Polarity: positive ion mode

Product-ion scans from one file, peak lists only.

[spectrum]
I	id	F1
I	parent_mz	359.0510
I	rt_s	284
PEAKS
301.071 : 100.0
79.022 : 56.2
286.048 : 43.7
92.028 : 42.0
302.074 : 23.2

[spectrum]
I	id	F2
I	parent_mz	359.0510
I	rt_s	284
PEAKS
301.070 : 100.0
79.022 : 69.4
315.160 : 65.9
286.047 : 34.7
302.074 : 23.6

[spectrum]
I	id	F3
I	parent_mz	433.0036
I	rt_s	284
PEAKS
433.003 : 100.0
373.002 : 63.9
92.030 : 45.4

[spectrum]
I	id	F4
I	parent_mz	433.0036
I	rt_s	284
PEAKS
433.004 : 100.0
373.001 : 58.0
92.027 : 42.7
371.955 : 29.1

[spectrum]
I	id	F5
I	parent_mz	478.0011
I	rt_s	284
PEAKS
417.999 : 100.0
399.986 : 98.2
374.008 : 41.2
358.986 : 40.4
384.965 : 23.4
376.994 : 22.5
355.997 : 19.2

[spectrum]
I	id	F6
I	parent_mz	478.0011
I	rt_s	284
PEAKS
399.987 : 100.0
417.998 : 77.3
358.987 : 62.7
374.008 : 43.1
384.963 : 32.4
376.997 : 26.8
312.978 : 26.3

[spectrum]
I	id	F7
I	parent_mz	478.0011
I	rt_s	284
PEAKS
399.987 : 100.0
417.998 : 84.7
374.007 : 71.3

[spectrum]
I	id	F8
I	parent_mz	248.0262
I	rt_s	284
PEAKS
79.022 : 100.0
188.004 : 16.2
92.027 : 15.9
187.001 : 15.7

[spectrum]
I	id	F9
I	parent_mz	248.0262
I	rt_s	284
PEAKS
79.022 : 100.0
92.028 : 27.9
188.005 : 27.8
187.960 : 21.8
187.002 : 21.2

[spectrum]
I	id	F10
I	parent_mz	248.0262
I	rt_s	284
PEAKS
79.022 : 100.0
188.004 : 22.6
187.960 : 22.6
219.518 : 20.0

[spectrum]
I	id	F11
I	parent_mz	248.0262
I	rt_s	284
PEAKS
79.022 : 100.0
188.004 : 21.9
187.960 : 20.2

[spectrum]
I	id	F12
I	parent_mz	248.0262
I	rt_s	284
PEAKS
79.022 : 100.0
188.004 : 95.3

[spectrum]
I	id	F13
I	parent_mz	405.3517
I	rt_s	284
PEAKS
92.027 : 100.0
405.350 : 35.2

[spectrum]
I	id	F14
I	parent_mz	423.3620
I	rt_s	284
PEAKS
423.362 : 100.0
92.027 : 64.5

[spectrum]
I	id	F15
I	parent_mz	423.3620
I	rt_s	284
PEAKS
423.362 : 100.0
92.031 : 69.1

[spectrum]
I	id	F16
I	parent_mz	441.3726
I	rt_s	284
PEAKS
441.374 : 100.0
92.026 : 71.1

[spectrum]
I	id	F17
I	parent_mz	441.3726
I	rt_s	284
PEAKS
92.028 : 100.0
441.373 : 85.6

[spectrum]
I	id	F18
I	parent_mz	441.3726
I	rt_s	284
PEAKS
92.030 : 100.0
441.370 : 39.9

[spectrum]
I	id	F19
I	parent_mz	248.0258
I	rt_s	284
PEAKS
248.026 : 100.0
220.044 : 12.1
230.033 : 8.1
211.038 : 6.9

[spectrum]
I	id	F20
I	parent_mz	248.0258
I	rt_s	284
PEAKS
79.022 : 100.0
188.004 : 14.3
92.028 : 12.0
187.002 : 11.4

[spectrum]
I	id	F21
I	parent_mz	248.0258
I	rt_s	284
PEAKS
79.022 : 100.0
188.004 : 18.1
92.028 : 15.7
187.002 : 14.8
187.961 : 12.1

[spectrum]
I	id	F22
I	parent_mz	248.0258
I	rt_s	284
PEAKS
79.022 : 100.0
188.005 : 37.9
187.960 : 29.3
208.003 : 24.1
187.001 : 23.8

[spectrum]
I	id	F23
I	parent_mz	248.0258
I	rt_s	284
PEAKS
79.022 : 100.0
187.960 : 21.4
187.002 : 17.0
188.005 : 14.6

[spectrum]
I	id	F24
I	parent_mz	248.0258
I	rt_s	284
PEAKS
79.022 : 100.0
188.005 : 83.1
187.960 : 75.7
187.001 : 70.6
85.065 : 62.6

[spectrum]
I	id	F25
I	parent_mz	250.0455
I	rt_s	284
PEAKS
248.026 : 100.0
250.045 : 66.2
219.025 : 15.7
220.044 : 12.1
230.033 : 8.1
211.038 : 6.9

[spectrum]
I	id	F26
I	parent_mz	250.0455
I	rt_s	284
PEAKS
79.022 : 100.0
227.030 : 11.3
220.019 : 6.5
218.024 : 6.4

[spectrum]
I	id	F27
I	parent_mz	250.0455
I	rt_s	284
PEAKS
79.022 : 100.0
227.030 : 15.5
220.020 : 10.2
218.024 : 9.5
86.097 : 6.6

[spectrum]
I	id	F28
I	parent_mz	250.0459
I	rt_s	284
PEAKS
79.022 : 100.0
227.030 : 18.7
218.025 : 8.0
220.020 : 7.5
92.029 : 4.6

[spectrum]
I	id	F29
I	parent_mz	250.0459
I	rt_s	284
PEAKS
79.022 : 100.0
227.030 : 17.0
92.027 : 14.0
218.024 : 10.3
220.020 : 8.5

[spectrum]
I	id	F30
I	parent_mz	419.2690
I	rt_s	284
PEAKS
419.269 : 100.0
302.170 : 42.0
305.165 : 39.3

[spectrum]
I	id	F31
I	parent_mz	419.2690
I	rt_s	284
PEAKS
419.267 : 100.0
293.164 : 18.2

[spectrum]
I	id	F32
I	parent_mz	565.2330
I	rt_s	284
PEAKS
565.233 : 100.0

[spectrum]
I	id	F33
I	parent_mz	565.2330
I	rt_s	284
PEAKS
110.097 : 100.0
565.234 : 69.3
92.026 : 12.2

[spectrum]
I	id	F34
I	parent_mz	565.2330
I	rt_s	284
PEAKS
110.096 : 100.0
565.233 : 56.7
92.028 : 14.4
237.139 : 9.4
413.185 : 9.2

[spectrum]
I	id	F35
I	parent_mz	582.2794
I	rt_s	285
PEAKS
279.038 : 100.0
92.029 : 75.4
582.281 : 69.2
513.254 : 34.4
261.028 : 31.8
321.049 : 30.2

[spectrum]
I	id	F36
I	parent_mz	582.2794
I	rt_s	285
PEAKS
92.030 : 100.0
279.039 : 59.3

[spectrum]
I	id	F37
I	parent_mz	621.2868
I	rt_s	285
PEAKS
423.362 : 100.0
441.373 : 79.2
621.287 : 69.5
582.279 : 53.0
549.139 : 40.8
424.366 : 34.2
442.376 : 24.0
590.266 : 19.5
583.283 : 13.8
550.143 : 11.4
575.264 : 10.5
591.267 : 8.9
587.430 : 7.7
474.049 : 7.4
425.373 : 5.4

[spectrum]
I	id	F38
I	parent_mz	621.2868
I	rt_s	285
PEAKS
582.278 : 100.0
279.038 : 88.0
582.781 : 65.4
321.049 : 38.4
237.028 : 22.9
513.253 : 20.4
261.028 : 20.1

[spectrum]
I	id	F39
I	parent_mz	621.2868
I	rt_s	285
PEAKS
279.038 : 100.0
582.779 : 48.6
582.284 : 46.4
321.049 : 35.9
237.028 : 27.3
261.029 : 24.3

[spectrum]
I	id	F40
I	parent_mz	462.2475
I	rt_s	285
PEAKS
462.248 : 100.0
88.040 : 47.8
84.081 : 37.2
416.242 : 30.2
130.086 : 18.4
102.091 : 17.0

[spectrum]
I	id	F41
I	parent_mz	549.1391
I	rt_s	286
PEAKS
441.373 : 100.0
549.139 : 51.5
442.376 : 30.3
443.380 : 4.8

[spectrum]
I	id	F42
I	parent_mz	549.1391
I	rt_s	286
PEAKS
92.030 : 100.0
513.119 : 83.9
452.090 : 47.8
92.023 : 27.7

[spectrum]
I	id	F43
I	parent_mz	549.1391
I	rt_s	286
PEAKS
92.027 : 100.0
513.117 : 64.5
452.087 : 54.8

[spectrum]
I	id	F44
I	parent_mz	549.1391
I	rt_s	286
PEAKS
513.116 : 100.0
452.087 : 98.3

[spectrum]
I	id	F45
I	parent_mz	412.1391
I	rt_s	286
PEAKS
412.139 : 100.0

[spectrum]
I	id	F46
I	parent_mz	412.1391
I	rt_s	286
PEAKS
146.060 : 100.0
412.138 : 11.7

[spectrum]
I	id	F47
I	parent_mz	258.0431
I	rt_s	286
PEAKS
240.987 : 100.0
204.000 : 33.9
176.008 : 30.3
219.972 : 25.4
223.943 : 23.9
236.975 : 20.4
219.010 : 16.5
191.977 : 14.3
199.987 : 12.2
195.948 : 11.4
247.004 : 11.3
242.983 : 9.7
248.026 : 9.2
162.973 : 8.3
221.005 : 7.4
167.012 : 7.1
245.026 : 6.9
255.962 : 6.5

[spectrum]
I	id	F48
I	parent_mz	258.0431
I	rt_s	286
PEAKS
79.022 : 100.0
235.027 : 30.0
197.958 : 21.9
197.975 : 15.5
179.948 : 13.2
196.956 : 12.7

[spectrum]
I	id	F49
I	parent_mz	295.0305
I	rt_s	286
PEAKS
276.537 : 100.0
295.030 : 96.4
256.023 : 82.9
239.549 : 59.9
263.506 : 30.8

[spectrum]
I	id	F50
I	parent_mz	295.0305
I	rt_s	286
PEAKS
79.022 : 100.0
234.988 : 5.1

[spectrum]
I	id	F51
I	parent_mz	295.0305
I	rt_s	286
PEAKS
79.022 : 100.0
92.029 : 7.8

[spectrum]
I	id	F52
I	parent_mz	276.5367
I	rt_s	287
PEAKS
276.537 : 100.0
256.023 : 83.0
239.549 : 59.9
205.122 : 39.3

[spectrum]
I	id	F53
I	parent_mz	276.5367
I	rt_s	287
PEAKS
79.022 : 100.0
215.955 : 21.2
151.959 : 12.7
197.943 : 10.9
195.948 : 7.1
61.011 : 6.0
92.028 : 4.7

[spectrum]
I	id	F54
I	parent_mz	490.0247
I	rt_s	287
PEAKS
317.065 : 100.0
318.068 : 17.5
295.030 : 4.5

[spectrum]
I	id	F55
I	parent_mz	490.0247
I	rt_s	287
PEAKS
448.998 : 100.0
388.996 : 39.7

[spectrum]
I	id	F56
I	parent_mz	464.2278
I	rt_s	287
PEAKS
464.227 : 100.0
70.066 : 15.3

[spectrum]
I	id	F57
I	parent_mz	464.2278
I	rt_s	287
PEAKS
464.227 : 100.0

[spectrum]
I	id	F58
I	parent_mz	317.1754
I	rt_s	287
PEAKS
317.176 : 100.0

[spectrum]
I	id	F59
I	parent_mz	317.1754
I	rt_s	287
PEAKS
295.181 : 100.0
317.176 : 58.9
221.118 : 53.9

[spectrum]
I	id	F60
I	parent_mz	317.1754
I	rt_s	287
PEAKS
295.179 : 100.0
317.174 : 66.5
221.116 : 63.3
